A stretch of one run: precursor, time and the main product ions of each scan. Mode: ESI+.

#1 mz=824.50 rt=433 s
big peaks, >50%: [751.4352 765.4026 803.3677 811.3158 812.4153 813.2528 822.4821]
mid-size peaks, 15-50%: [704.4645 804.8775 806.4492]

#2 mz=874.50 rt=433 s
big peaks, >50%: [858.4130 860.4867 861.5168 864.4789 867.4567 868.4225]
mid-size peaks, 15-50%: [852.5229 854.5198 863.5099 866.4368]

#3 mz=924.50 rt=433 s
big peaks, >50%: [905.4841 906.4967 907.2626]
mid-size peaks, 15-50%: [112.8972 692.3912 696.3658 866.3008 868.2927 910.4792 913.3520]

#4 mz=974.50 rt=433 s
big peaks, >50%: [662.4293 950.4776 958.1584 958.2258 960.1724 962.2147 962.5410]
mid-size peaks, 15-50%: [961.5247 961.8663 968.1661]

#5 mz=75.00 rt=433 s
big peaks, >50%: [59.0502]
mid-size peaks, 15-50%: [69.0436]
small peaks, <15%: [51.0217 53.0018 58.8759 60.0449 61.0277 70.0645 72.0461 72.0759]

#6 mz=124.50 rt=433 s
big peaks, >50%: [58.0658 118.0875]
mid-size peaks, 15-50%: [59.0495 59.0723 65.0390 73.0652 91.0548 121.0267]
small peaks, <15%: [93.0598 109.0095]

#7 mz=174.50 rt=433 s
big peaks, >50%: [138.0661]
mid-size peaks, 15-50%: [110.0694 135.0451 149.0234 163.0433]
small peaks, <15%: [83.0614 107.0488 118.0848 139.0655 151.1032]

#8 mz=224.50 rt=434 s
big peaks, >50%: [149.0226 205.1576]
mid-size peaks, 15-50%: [93.0681 159.0645 165.0534 188.0703 206.1578 217.1083 219.1727 220.1819]

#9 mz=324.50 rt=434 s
big peaks, >50%: [89.0604 133.0868]
mid-size peaks, 15-50%: [177.1135 197.9312 199.1743 239.1473 305.1635 315.2365 317.1153 321.1342]

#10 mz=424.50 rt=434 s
big peaks, >50%: [411.2232]
mid-size peaks, 15-50%: [409.1857 412.2267]
small peaks, <15%: [133.0868 155.0723 261.1360 401.2541 404.1911 413.2279 419.2649]

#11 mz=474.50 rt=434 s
big peaks, >50%: [463.2887]
mid-size peaks, 15-50%: [341.0168 445.1182 445.2686 446.1202 447.1144 451.1782 464.2924 469.1985 472.2715]

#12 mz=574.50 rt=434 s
big peaks, >50%: [555.2420 572.3484]
mid-size peaks, 15-50%: [553.2361 556.2456 557.2650 561.3155 564.3212 569.2197 570.3270 571.2700]

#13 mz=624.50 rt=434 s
big peaks, >50%: [610.1796 611.1760 616.3688]
mid-size peaks, 15-50%: [355.0699 612.1860 612.3486 613.1891 613.2433 614.3433 617.3743]

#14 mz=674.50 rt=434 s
big peaks, >50%: [654.3277 656.3656 672.3292]
mid-size peaks, 15-50%: [341.0235 429.0910 616.3813 618.3480 652.3572 655.3301 670.3360]

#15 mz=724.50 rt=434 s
big peaks, >50%: [654.3167 655.3292 683.4172]
mid-size peaks, 15-50%: [638.3485 642.3865 684.4130 706.3844 707.3832 711.4153 721.3677]

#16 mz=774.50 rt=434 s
big peaks, >50%: [765.4049]
mid-size peaks, 15-50%: [495.4213 523.4692 753.3920 754.3961 754.6041 756.4484 766.4079 767.4294 768.6868]

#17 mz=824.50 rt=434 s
big peaks, >50%: [664.4113 749.4249 795.4976 807.2706 810.4648 811.3444 812.5114 817.3330 821.5049]
mid-size peaks, 15-50%: [615.6099]

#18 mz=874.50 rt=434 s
big peaks, >50%: [570.5353 838.5199 853.5123 860.4903 862.2896 862.5042 864.2720 866.4095 867.5435]
mid-size peaks, 15-50%: [850.4578]

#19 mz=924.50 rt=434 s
big peaks, >50%: [754.3444 905.4877 906.2642 910.4659]
mid-size peaks, 15-50%: [112.8969 692.3719 906.4853 910.2833 917.5602 918.4973]

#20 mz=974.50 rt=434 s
big peaks, >50%: [956.1823 962.5497 968.1790]
mid-size peaks, 15-50%: [112.8940 708.3864 960.1671 962.1882 963.2727 964.1665 972.5558]

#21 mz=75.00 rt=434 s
big peaks, >50%: [59.0521]
mid-size peaks, 15-50%: [69.0446]
small peaks, <15%: [53.0034 60.0434 60.0804 61.0293 67.0540 72.0822]

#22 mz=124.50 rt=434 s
big peaks, >50%: [58.0644 118.0868]
mid-size peaks, 15-50%: [59.0489 65.0379 73.0663 121.0274]
small peaks, <15%: [59.0724 72.0812 79.0531 91.0540]

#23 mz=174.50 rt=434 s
big peaks, >50%: [138.0638 149.0219]
mid-size peaks, 15-50%: [133.0629 135.0415 163.0375]
small peaks, <15%: [73.0624 110.0707 135.0988 139.0664 158.0958]

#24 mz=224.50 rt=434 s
big peaks, >50%: [149.0241 205.1587]
mid-size peaks, 15-50%: [85.0270 91.0522 159.0636 165.0545 187.0990 219.1742 220.1804 222.1168]

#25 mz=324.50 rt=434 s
big peaks, >50%: [89.0601 133.0862]
mid-size peaks, 15-50%: [177.1137 239.1558 265.1568 283.1807 291.1437 297.1895 305.1570 321.1350]

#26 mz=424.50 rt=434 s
big peaks, >50%: [409.1833 411.2224]
mid-size peaks, 15-50%: [410.1878 412.2244]
small peaks, <15%: [89.0585 133.0845 401.2518 404.1966 413.2315 419.2656]

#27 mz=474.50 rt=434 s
big peaks, >50%: [463.2932]
mid-size peaks, 15-50%: [341.0181 429.0907 445.1220 445.2718 446.1235 451.1801 457.2491 464.2941 469.2050]

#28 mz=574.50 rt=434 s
big peaks, >50%: [555.2427 561.3098 572.3428]
mid-size peaks, 15-50%: [553.2381 556.2388 557.2696 569.2297 570.2980 571.2167 571.2690]

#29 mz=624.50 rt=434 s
big peaks, >50%: [610.1830 616.3651]
mid-size peaks, 15-50%: [355.0668 611.1742 612.1824 613.2026 614.3417 617.3679 618.3825]
small peaks, <15%: [598.3481]

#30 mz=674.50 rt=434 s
big peaks, >50%: [654.3235 656.3588 672.3360]
mid-size peaks, 15-50%: [429.0868 616.3698 617.3628 652.3444 655.3265 659.2909 670.3203]

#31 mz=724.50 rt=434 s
big peaks, >50%: [638.3536 639.3533 642.3854 654.3302 655.3320 683.4158 707.3965 709.4300]
mid-size peaks, 15-50%: [624.3642 705.3864]

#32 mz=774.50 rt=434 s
big peaks, >50%: [765.4067 766.3986 767.4229]
mid-size peaks, 15-50%: [750.4338 753.4022 758.2187 759.2332 768.3904 769.4170 770.4183]

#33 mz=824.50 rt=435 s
big peaks, >50%: [749.3930 808.4668 815.3478]
mid-size peaks, 15-50%: [765.3968 805.3170 809.4227 811.4276 814.4043 817.3625 820.4807]

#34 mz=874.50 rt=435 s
big peaks, >50%: [112.8985 660.4329 765.3846 851.5042 852.4770 853.4421 864.4733 865.5024 868.4339 870.4118]

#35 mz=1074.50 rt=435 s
big peaks, >50%: [928.2643 1020.1669 1051.1870 1054.2249 1057.2809 1061.6661 1067.5458 1068.1141 1071.8320 1072.1603]

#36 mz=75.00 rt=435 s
big peaks, >50%: [59.0499]
mid-size peaks, 15-50%: [69.0443]
small peaks, <15%: [53.0028 60.0457 65.0391 67.0542 72.0787]

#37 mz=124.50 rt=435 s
big peaks, >50%: [58.0651 118.0871]
mid-size peaks, 15-50%: [59.0496 59.0717 65.0378 73.0652]
small peaks, <15%: [72.0810 77.0381 91.0548 114.0920]

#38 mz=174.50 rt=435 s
big peaks, >50%: [138.0649]
mid-size peaks, 15-50%: [110.0692 135.0417 149.0220]
small peaks, <15%: [115.0524 133.0643 139.0704 162.1103 163.0374 170.0935]

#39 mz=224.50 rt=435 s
big peaks, >50%: [149.0231 205.1593]
mid-size peaks, 15-50%: [85.0291 93.0711 129.0696 159.0654 165.0565 219.1765 220.1836 222.1120]

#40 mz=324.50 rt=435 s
big peaks, >50%: [89.0607 133.0872]
mid-size peaks, 15-50%: [111.1182 177.1127 297.1721 301.1419 305.1602 317.2088 320.1795 321.1334]

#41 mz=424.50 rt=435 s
big peaks, >50%: [409.1836]
mid-size peaks, 15-50%: [410.1888 411.2193]
small peaks, <15%: [412.2258]

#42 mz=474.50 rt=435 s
big peaks, >50%: [463.2934]
mid-size peaks, 15-50%: [190.1260 341.0198 429.0876 445.1230 445.2714 451.1812 455.2488 464.2930 469.2067]

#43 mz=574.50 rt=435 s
big peaks, >50%: [555.2401 561.3060 572.3418]
mid-size peaks, 15-50%: [487.2947 553.2295 556.2444 557.2411 569.2224 569.2928 571.2274]

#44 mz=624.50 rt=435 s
big peaks, >50%: [355.0685 610.1807 611.1827 616.3725]
mid-size peaks, 15-50%: [221.0809 356.0744 612.1832 613.2156 614.3590 617.3771]

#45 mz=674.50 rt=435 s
big peaks, >50%: [654.3205 672.3373]
mid-size peaks, 15-50%: [616.3717 652.3380 655.3358 656.3461 657.3507 659.2874 670.3250 671.3238]

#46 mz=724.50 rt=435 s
big peaks, >50%: [638.3519 654.3290 683.4091 697.4302 705.2930 710.4716 717.4333]
mid-size peaks, 15-50%: [684.4399 703.3173 721.4050]

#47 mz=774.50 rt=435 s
big peaks, >50%: [727.4388 758.2321 760.2295 765.3909 766.4073 767.4431 768.4399]
mid-size peaks, 15-50%: [753.4160 759.2238 761.2089]

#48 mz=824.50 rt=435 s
big peaks, >50%: [512.5977 765.4128 804.3643 807.4929 811.3845 814.3196 821.3024 822.3550]
mid-size peaks, 15-50%: [355.0775 814.4753]

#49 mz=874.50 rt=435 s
big peaks, >50%: [738.3336 792.3813 850.4693 851.4605 852.4624 853.4995 861.4976 862.4305 864.4950 872.2625]

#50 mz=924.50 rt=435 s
big peaks, >50%: [905.4935 906.4721 908.2523 912.2553 922.0015]
mid-size peaks, 15-50%: [720.3779 866.2627 904.2746 906.2461 922.2122]

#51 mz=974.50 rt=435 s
big peaks, >50%: [961.5475]
mid-size peaks, 15-50%: [688.4162 692.3767 764.3104 830.2303 906.2073 926.2086 962.1765 962.5450 972.6296]

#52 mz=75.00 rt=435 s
big peaks, >50%: [59.0523]
mid-size peaks, 15-50%: [61.0279 69.0450]
small peaks, <15%: [53.0025 60.0466 60.0810 70.0654 72.0815]

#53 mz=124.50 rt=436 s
big peaks, >50%: [58.0645 118.0848]
mid-size peaks, 15-50%: [59.0496 59.0729 65.0382 73.0636]
small peaks, <15%: [115.0526 119.0894 121.0299 122.0955]

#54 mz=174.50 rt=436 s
big peaks, >50%: [138.0666]
mid-size peaks, 15-50%: [83.0581 91.0525 110.0711 123.0435 135.0447 149.0238 151.1098 162.1087 163.0438]

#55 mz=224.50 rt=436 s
big peaks, >50%: [85.0301 149.0248 205.1600]
mid-size peaks, 15-50%: [91.0550 93.0692 111.1155 159.0686 165.0569 177.0582 220.1843]

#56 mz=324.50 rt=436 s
big peaks, >50%: [89.0592 133.0853]
mid-size peaks, 15-50%: [69.0689 112.8963 177.1123 197.9245 281.2549 283.1762 303.1365 317.2108]

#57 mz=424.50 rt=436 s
big peaks, >50%: [409.1847]
mid-size peaks, 15-50%: [410.1906 411.2163]
small peaks, <15%: [412.2260]

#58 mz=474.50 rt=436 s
big peaks, >50%: [341.0192 463.2911]
mid-size peaks, 15-50%: [342.0203 429.0896 445.1188 445.2794 446.1181 451.1793 464.2948 469.2058]

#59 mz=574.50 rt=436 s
big peaks, >50%: [553.2285 555.2427 561.3113 572.3414]
mid-size peaks, 15-50%: [487.2914 557.2667 558.2421 564.3260 569.2103 571.2380]

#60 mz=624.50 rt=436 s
big peaks, >50%: [610.1844 616.3711]
mid-size peaks, 15-50%: [355.0671 586.3651 611.1858 612.1900 612.3422 617.3732]
small peaks, <15%: [221.0820 356.0701]

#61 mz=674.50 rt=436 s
big peaks, >50%: [654.3331 655.3367 656.3604 672.3450]
mid-size peaks, 15-50%: [355.0766 429.0947 598.3624 658.3115 662.3063 670.3311]

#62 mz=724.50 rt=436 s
big peaks, >50%: [654.3234 683.4104]
mid-size peaks, 15-50%: [639.3818 642.3896 684.4180 704.4338 707.3734 709.4313 715.3229 719.3018]

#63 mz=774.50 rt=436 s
big peaks, >50%: [727.4396 758.2283 765.3975 766.4026 767.4272 768.4368]
mid-size peaks, 15-50%: [728.4517 753.4088 759.2219 760.2210]

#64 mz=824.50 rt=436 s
big peaks, >50%: [322.7029 355.0720 749.3974 751.4265 801.3042 802.3547 806.4421 812.3386 816.3884 821.5452]

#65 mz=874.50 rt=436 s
big peaks, >50%: [852.3820 853.8051 864.4698]
mid-size peaks, 15-50%: [602.4951 738.3607 836.4811 851.4755 854.5108 866.4331 868.5170]

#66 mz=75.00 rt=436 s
big peaks, >50%: [59.0506]
mid-size peaks, 15-50%: [61.0353 69.0437]
small peaks, <15%: [53.0025 56.0492 58.0289 60.0533 65.0392 67.0527 72.0434]

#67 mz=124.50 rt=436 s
big peaks, >50%: [58.0658 118.0872]
mid-size peaks, 15-50%: [59.0501 65.0393 73.0649 121.0291]
small peaks, <15%: [59.0735 72.0813 114.0924 119.0893]

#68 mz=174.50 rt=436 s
big peaks, >50%: [138.0677]
mid-size peaks, 15-50%: [73.0654 93.0619 105.0707 135.0459 137.0975 149.0250 163.0412]
small peaks, <15%: [91.0542 133.0675]

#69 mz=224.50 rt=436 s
big peaks, >50%: [149.0234 205.1606]
mid-size peaks, 15-50%: [85.0266 91.0532 93.0691 159.0657 165.0568 206.1665 219.1737 220.1833]

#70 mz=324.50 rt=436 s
big peaks, >50%: [89.0602 133.0864]
mid-size peaks, 15-50%: [112.8964 177.1131 197.9266 297.1699 317.1115 317.2182 321.1344 322.2114]

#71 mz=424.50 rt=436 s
big peaks, >50%: [409.1844]
mid-size peaks, 15-50%: [410.1906 411.2110]
small peaks, <15%: [404.1974 412.2233]

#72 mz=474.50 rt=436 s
big peaks, >50%: [463.2917]
mid-size peaks, 15-50%: [341.0182 429.0890 445.1206 445.2695 446.1168 451.1775 464.2945 469.1975]
small peaks, <15%: [221.0828]

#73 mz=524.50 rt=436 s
big peaks, >50%: [281.0488 501.2430]
mid-size peaks, 15-50%: [282.0533 463.2906 502.2534 503.1118 515.2838 517.2794 519.1345 519.3132]

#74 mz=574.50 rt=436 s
big peaks, >50%: [555.2419 561.3103 572.3433]
mid-size peaks, 15-50%: [553.2268 556.2404 557.2643 560.3282 563.3262 569.2165 571.2375]

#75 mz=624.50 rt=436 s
big peaks, >50%: [610.1843 616.3691]
mid-size peaks, 15-50%: [221.0840 355.0726 543.2625 610.3246 611.1835 612.1787 612.3362 617.3746]

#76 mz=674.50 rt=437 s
big peaks, >50%: [654.3254 655.3456 656.3562 670.3398]
mid-size peaks, 15-50%: [429.0891 655.2725 657.3524 658.3276 660.3419 672.3505]

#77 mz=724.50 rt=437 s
big peaks, >50%: [654.3248 655.3251 683.4094 710.4265]
mid-size peaks, 15-50%: [638.3536 639.3533 642.3908 684.4207 709.4026 711.4260]

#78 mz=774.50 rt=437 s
big peaks, >50%: [758.2146 765.3950 767.4117]
mid-size peaks, 15-50%: [727.4362 728.4377 756.4747 758.4128 759.2130 760.2216 766.3979]

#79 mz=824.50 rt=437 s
big peaks, >50%: [355.0692 805.4093 806.4556 816.4093]
mid-size peaks, 15-50%: [749.4297 750.4055 765.4230 810.4589 811.4241 814.7261]

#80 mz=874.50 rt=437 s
big peaks, >50%: [660.4231 837.4722 838.4927 850.4611 853.5176 856.3607 860.5001 863.3716 865.3770 872.4246]

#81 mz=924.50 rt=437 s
big peaks, >50%: [470.5746 868.2265 905.4736 906.2573 908.4454 910.2101 910.4631 922.0246]
mid-size peaks, 15-50%: [814.2946 830.3152]

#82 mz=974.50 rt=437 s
big peaks, >50%: [618.4297 834.3936 838.2734 902.1518 951.4167 954.4291 958.1499 961.5602 962.5438 964.5603]

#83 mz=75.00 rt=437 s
big peaks, >50%: [59.0496]
mid-size peaks, 15-50%: [61.0299 69.0441]
small peaks, <15%: [53.0011 53.0400 58.0286 60.0442 60.0795 70.0639 73.0613]

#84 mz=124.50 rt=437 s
big peaks, >50%: [58.0659 118.0874]
mid-size peaks, 15-50%: [59.0493 59.0727 65.0399 72.0811 73.0654]
small peaks, <15%: [77.0401 121.0307 122.0960]

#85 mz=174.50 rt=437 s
big peaks, >50%: [138.0670]
mid-size peaks, 15-50%: [91.0541 117.0639 133.0645 135.0439 135.1058 136.0459 139.0685 149.0237 163.0413]

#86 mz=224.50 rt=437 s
big peaks, >50%: [85.0267 149.0216 205.1581]
mid-size peaks, 15-50%: [93.0685 145.0995 159.0672 165.0522 187.0959 219.1695 220.1820]

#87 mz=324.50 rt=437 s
big peaks, >50%: [89.0603 133.0889]
mid-size peaks, 15-50%: [112.8960 197.9290 301.1384 304.2085 305.1041 316.2080 321.1395 322.2135]

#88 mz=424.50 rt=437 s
big peaks, >50%: [409.1835]
mid-size peaks, 15-50%: [410.1899 411.2160]
small peaks, <15%: [385.2087 404.1965 412.2084]

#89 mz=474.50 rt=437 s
big peaks, >50%: [463.2928]
mid-size peaks, 15-50%: [341.0218 429.0850 445.1255 445.2756 451.1766 455.2433 464.2905 469.2081 472.2796]

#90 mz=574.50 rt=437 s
big peaks, >50%: [555.2443 557.2558 561.3138 572.3464]
mid-size peaks, 15-50%: [553.2346 559.2900 562.3260 569.2190 570.2789 571.2398]

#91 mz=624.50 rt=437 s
big peaks, >50%: [355.0726 610.1873 611.1847 616.3751]
mid-size peaks, 15-50%: [221.0865 356.0705 612.1836 612.3237 613.2393 617.3718]

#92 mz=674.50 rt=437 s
big peaks, >50%: [654.3218 656.3504]
mid-size peaks, 15-50%: [341.0325 429.0964 431.0873 655.3295 669.3671 670.3236 671.3384 672.3374]

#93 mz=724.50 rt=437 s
big peaks, >50%: [638.3539 642.3814 654.3293 683.4304 710.4379 711.3875 721.3383]
mid-size peaks, 15-50%: [655.3369 701.2709 709.4389]

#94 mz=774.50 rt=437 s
big peaks, >50%: [765.4003 766.4083 767.4211]
mid-size peaks, 15-50%: [727.4372 750.4314 753.4077 758.2307 759.2277 760.2169 768.4398]

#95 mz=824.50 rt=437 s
big peaks, >50%: [749.4152 765.3896 816.3676]
mid-size peaks, 15-50%: [112.8961 802.3981 805.3731 806.4155 808.3669 811.4412 817.4776]

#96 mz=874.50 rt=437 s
big peaks, >50%: [839.5169 850.4087 852.4797 853.4905 854.5125 860.3285 860.4963 864.4850 866.4458]
mid-size peaks, 15-50%: [850.4857]

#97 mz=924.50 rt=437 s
big peaks, >50%: [824.2751 906.4481 907.4604 908.4490 922.2409]
mid-size peaks, 15-50%: [682.3929 812.3076 852.2690 884.2565 915.5392]

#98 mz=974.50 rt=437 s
big peaks, >50%: [955.8912 956.1452 962.1972]
mid-size peaks, 15-50%: [112.8935 114.8896 844.2219 892.4644 901.2274 962.6533 966.1531]

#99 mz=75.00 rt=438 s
big peaks, >50%: [59.0506]
mid-size peaks, 15-50%: [69.0462]
small peaks, <15%: [53.0018 53.0384 60.0440 60.0629 61.0271 70.0635 72.0824 73.0662]

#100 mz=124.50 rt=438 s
big peaks, >50%: [58.0659 118.0875]
mid-size peaks, 15-50%: [59.0501 59.0733 65.0395 73.0655 109.0124]
small peaks, <15%: [72.0811 108.0800 121.0305]

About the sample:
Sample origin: Homo sapiens
MS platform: TripleTOF 5600+
Clinical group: NASH with hepatocellular carcinoma
Material: serum
Method: SWATH positive mode
Dataset: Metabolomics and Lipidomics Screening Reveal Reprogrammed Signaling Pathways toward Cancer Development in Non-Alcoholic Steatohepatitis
